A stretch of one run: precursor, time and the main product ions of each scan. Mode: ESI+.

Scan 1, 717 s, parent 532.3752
(143.015 12)
(277.218 7)
(321.253 5)
(329.217 20)
(347.223 4)
(515.361 35)
(515.412 100)

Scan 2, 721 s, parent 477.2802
(102.129 2)
(105.030 2)
(171.000 1)
(211.093 1)
(263.022 2)
(296.919 7)
(313.018 1)
(313.031 1)
(314.920 4)
(356.840 1)
(356.934 6)
(356.962 12)
(398.973 5)
(416.930 2)
(416.950 1)
(417.033 6)
(458.995 3)
(477.281 100)

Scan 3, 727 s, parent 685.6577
(123.117 2)
(317.213 6)
(440.377 2)
(467.410 7)
(468.418 12)
(649.114 4)
(685.658 100)

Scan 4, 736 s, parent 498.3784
(88.113 23)
(344.945 9)
(372.971 65)
(413.267 78)
(498.377 100)

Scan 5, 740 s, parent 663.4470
(102.129 1)
(439.193 4)
(495.270 19)
(551.326 21)
(562.398 11)
(576.411 12)
(576.431 2)
(607.384 24)
(663.451 100)

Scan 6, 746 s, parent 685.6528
(123.118 2)
(342.016 2)
(468.416 2)
(570.399 3)
(685.660 100)

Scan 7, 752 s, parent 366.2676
(88.112 40)
(201.044 13)
(279.093 100)

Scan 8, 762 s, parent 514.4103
(88.114 24)
(413.267 26)
(514.408 100)

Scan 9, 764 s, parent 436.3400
(88.113 14)
(102.127 3)
(149.031 25)
(169.907 6)
(205.014 15)
(213.933 6)
(256.958 10)
(263.051 19)
(271.971 37)
(271.999 7)
(297.909 4)
(331.993 8)
(332.024 8)
(348.020 12)
(348.058 36)
(350.943 4)
(353.209 20)
(358.944 12)
(375.949 8)
(375.982 39)
(376.114 4)
(391.287 80)
(401.200 9)
(436.345 100)

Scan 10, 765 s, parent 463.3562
(88.108 8)
(88.117 7)
(147.071 8)
(148.066 5)
(208.033 10)
(238.918 14)
(298.985 8)
(322.874 12)
(340.946 8)
(341.018 16)
(342.008 57)
(342.018 8)
(342.929 20)
(342.964 12)
(358.939 13)
(358.988 17)
(365.103 59)
(381.310 17)
(384.978 63)
(402.940 13)
(402.981 27)
(403.061 13)
(430.093 84)
(446.122 100)

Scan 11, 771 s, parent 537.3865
(281.053 73)
(282.054 100)
(342.021 13)
(416.044 14)
(459.192 29)
(477.222 35)
(504.116 10)
(520.140 26)

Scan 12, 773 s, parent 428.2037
(73.030 6)
(88.114 18)
(102.129 42)
(102.136 12)
(271.153 100)
(299.151 36)
(342.934 9)
(356.882 17)
(367.879 9)
(367.950 13)
(428.206 10)

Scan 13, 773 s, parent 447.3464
(88.113 18)
(103.134 26)
(149.023 46)
(203.055 36)
(207.033 36)
(267.057 72)
(282.933 43)
(304.848 33)
(304.940 22)
(308.998 100)
(326.930 57)
(327.046 23)
(343.010 23)
(364.214 24)
(365.095 78)
(365.112 48)
(365.129 36)
(387.025 25)
(387.095 25)
(403.062 25)
(429.109 52)

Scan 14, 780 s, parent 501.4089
(88.114 9)
(102.130 4)
(413.249 4)
(413.270 34)
(501.411 100)

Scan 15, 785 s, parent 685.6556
(123.119 1)
(467.403 1)
(468.407 3)
(649.127 2)
(685.661 100)

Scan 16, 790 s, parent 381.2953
(102.129 5)
(135.004 6)
(233.013 4)
(260.956 57)
(280.108 6)
(320.939 28)
(320.955 11)
(381.295 100)

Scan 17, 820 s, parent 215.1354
(69.963 15)
(113.951 100)
(131.085 6)
(131.961 15)
(154.977 87)
(173.130 15)
(174.007 9)

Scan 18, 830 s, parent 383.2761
(88.114 12)
(222.906 6)
(236.942 6)
(271.148 16)
(322.917 14)
(322.936 19)
(322.992 100)
(339.003 31)
(339.024 10)

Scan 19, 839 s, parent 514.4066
(88.114 27)
(413.269 21)
(429.249 3)
(514.408 100)

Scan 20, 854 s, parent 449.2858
(59.064 20)
(388.952 6)
(449.289 100)

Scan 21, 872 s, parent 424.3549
(88.111 7)
(88.119 10)
(89.062 8)
(149.020 10)
(239.149 41)
(243.970 9)
(257.008 6)
(259.971 15)
(259.992 10)
(262.984 6)
(295.113 16)
(303.927 7)
(323.199 7)
(339.143 7)
(339.160 50)
(341.174 7)
(361.164 10)
(363.970 8)
(364.073 8)
(366.112 28)
(366.198 20)
(383.171 8)
(389.270 10)
(405.934 8)
(406.311 11)
(407.270 5)
(407.332 45)
(424.361 100)

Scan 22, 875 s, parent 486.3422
(87.044 1)
(88.113 14)
(269.106 5)
(486.348 100)

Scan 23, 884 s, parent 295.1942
(80.951 7)
(113.952 11)
(175.003 8)
(216.889 3)
(221.119 20)
(234.911 28)
(235.059 6)
(278.178 3)
(295.190 100)

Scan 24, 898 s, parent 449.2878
(59.063 20)
(59.076 3)
(102.129 1)
(128.950 2)
(165.011 1)
(279.036 1)
(284.962 3)
(310.924 1)
(384.970 1)
(387.071 2)
(388.936 1)
(388.951 4)
(388.995 2)
(389.036 2)
(449.286 100)

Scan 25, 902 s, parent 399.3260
(88.112 8)
(98.978 6)
(180.975 5)
(199.076 8)
(256.966 36)
(279.070 5)
(299.159 5)
(338.968 100)
(339.040 6)
(339.162 13)
(354.975 5)
(381.318 6)
(399.326 19)

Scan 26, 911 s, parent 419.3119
(71.088 6)
(88.112 35)
(89.114 7)
(104.992 5)
(149.023 38)
(232.968 19)
(275.162 17)
(298.946 24)
(314.969 40)
(314.981 6)
(340.942 61)
(358.955 84)
(419.316 100)

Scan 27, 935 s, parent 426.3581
(88.113 62)
(100.113 39)
(102.124 14)
(244.917 4)
(426.358 100)

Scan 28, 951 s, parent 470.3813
(88.114 27)
(349.957 4)
(470.382 100)

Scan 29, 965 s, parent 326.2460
(88.114 72)
(107.969 40)
(239.155 9)
(265.956 100)
(265.992 13)
(284.191 14)
(309.228 25)

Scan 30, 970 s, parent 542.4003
(88.114 13)
(222.994 8)
(225.005 10)
(253.041 3)
(507.334 17)
(525.218 5)
(542.402 100)

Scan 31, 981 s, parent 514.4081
(88.113 19)
(413.266 20)
(514.412 100)

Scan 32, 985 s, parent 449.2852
(59.063 22)
(344.915 2)
(344.950 4)
(350.347 3)
(449.289 100)

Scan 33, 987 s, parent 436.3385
(88.113 10)
(102.124 6)
(149.022 29)
(167.036 4)
(169.916 4)
(213.937 22)
(247.036 9)
(255.906 7)
(255.935 10)
(262.985 5)
(263.061 24)
(271.975 28)
(279.167 8)
(287.897 8)
(287.909 8)
(297.901 8)
(314.919 11)
(315.923 29)
(316.002 40)
(348.035 35)
(351.038 8)
(353.174 14)
(375.920 9)
(376.023 17)
(391.287 28)
(392.044 18)
(419.324 6)
(436.345 100)

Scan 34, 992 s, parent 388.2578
(88.109 13)
(283.944 5)
(327.902 69)
(327.953 54)
(328.078 35)
(371.228 95)
(371.317 100)
(388.258 78)

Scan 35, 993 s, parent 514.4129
(88.112 25)
(287.052 3)
(385.171 1)
(410.126 5)
(413.271 22)
(429.173 3)
(453.926 5)
(454.241 8)
(514.411 100)

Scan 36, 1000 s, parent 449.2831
(59.063 21)
(328.958 1)
(344.993 2)
(388.938 3)
(389.034 2)
(449.286 100)

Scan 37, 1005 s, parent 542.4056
(88.114 13)
(102.130 3)
(225.007 10)
(235.034 8)
(507.340 31)
(542.405 100)

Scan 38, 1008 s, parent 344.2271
(98.984 51)
(152.061 4)
(153.073 7)
(168.053 4)
(174.993 31)
(215.026 7)
(233.036 5)
(251.000 45)
(327.008 100)
(327.078 98)
(327.204 25)
(344.230 15)

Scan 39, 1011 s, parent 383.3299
(81.072 2)
(88.115 6)
(157.098 2)
(180.980 4)
(195.111 2)
(202.970 2)
(218.955 5)
(220.918 2)
(240.989 2)
(256.964 6)
(256.997 2)
(262.913 3)
(262.935 2)
(263.012 2)
(271.160 6)
(301.143 2)
(301.207 6)
(304.912 3)
(322.913 4)
(322.961 2)
(322.989 22)
(323.101 2)
(323.220 2)
(323.239 4)
(339.004 7)
(339.191 2)
(340.998 2)
(383.330 100)

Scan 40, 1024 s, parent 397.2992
(59.065 3)
(88.113 6)
(128.952 12)
(216.952 6)
(232.971 10)
(256.964 9)
(258.940 26)
(276.909 11)
(276.946 44)
(285.160 9)
(292.990 9)
(318.959 7)
(336.914 10)
(336.973 46)
(337.107 5)
(339.160 11)
(378.911 3)
(397.297 100)

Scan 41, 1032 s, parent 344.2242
(98.985 41)
(174.991 30)
(215.025 6)
(251.001 33)
(327.007 82)
(327.079 100)
(327.203 18)
(344.227 9)

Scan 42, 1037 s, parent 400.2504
(88.113 64)
(128.952 4)
(256.966 12)
(271.155 66)
(279.923 5)
(279.940 6)
(327.200 16)
(338.966 5)
(339.942 15)
(339.971 29)
(383.278 100)

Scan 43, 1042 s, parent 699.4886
(579.537 19)
(601.515 23)
(699.495 100)

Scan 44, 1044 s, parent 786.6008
(184.073 15)
(208.001 1)
(786.599 100)

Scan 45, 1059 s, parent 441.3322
(59.062 7)
(88.114 14)
(102.130 3)
(159.002 8)
(170.990 8)
(182.994 14)
(201.008 9)
(243.016 15)
(258.940 7)
(259.946 27)
(260.945 27)
(260.960 15)
(261.030 62)
(276.947 28)
(321.048 63)
(336.976 4)
(380.966 33)
(381.012 29)
(381.068 12)
(381.083 4)
(441.332 100)

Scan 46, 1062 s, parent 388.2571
(102.126 8)
(267.885 7)
(283.964 7)
(327.893 4)
(327.908 27)
(327.939 14)
(327.968 4)
(328.009 11)
(328.088 32)
(371.227 25)
(371.312 42)
(371.335 12)
(388.258 100)

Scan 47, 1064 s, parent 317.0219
(98.977 18)
(128.956 9)
(196.955 4)
(238.871 17)
(256.965 100)
(257.007 6)
(298.879 4)
(298.893 9)

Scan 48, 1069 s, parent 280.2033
(88.114 10)
(98.976 100)
(99.979 23)
(149.024 14)
(150.028 8)
(158.996 33)
(159.033 43)
(160.001 27)
(160.036 38)
(201.045 14)
(202.050 32)
(219.055 11)
(220.056 24)
(220.093 18)
(238.159 11)
(280.200 36)

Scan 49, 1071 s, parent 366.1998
(88.111 25)
(201.047 7)
(279.092 100)
(286.895 9)
(296.917 9)
(314.922 14)
(314.930 7)
(331.954 10)
(366.196 45)

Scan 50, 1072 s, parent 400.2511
(88.113 71)
(121.067 5)
(133.084 13)
(271.155 61)
(278.852 16)
(327.203 21)
(339.972 5)
(355.198 7)
(383.278 100)
(400.251 50)

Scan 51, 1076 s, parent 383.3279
(112.924 5)
(121.106 4)
(130.931 31)
(158.901 11)
(158.920 4)
(172.979 13)
(174.922 21)
(180.972 3)
(190.986 8)
(191.003 6)
(202.969 9)
(218.920 15)
(218.947 6)
(218.967 4)
(219.018 4)
(234.976 15)
(236.935 11)
(240.076 5)
(260.960 10)
(262.927 4)
(278.956 7)
(278.970 15)
(322.961 8)
(322.990 35)
(339.003 11)
(339.031 13)
(362.989 3)
(383.333 100)

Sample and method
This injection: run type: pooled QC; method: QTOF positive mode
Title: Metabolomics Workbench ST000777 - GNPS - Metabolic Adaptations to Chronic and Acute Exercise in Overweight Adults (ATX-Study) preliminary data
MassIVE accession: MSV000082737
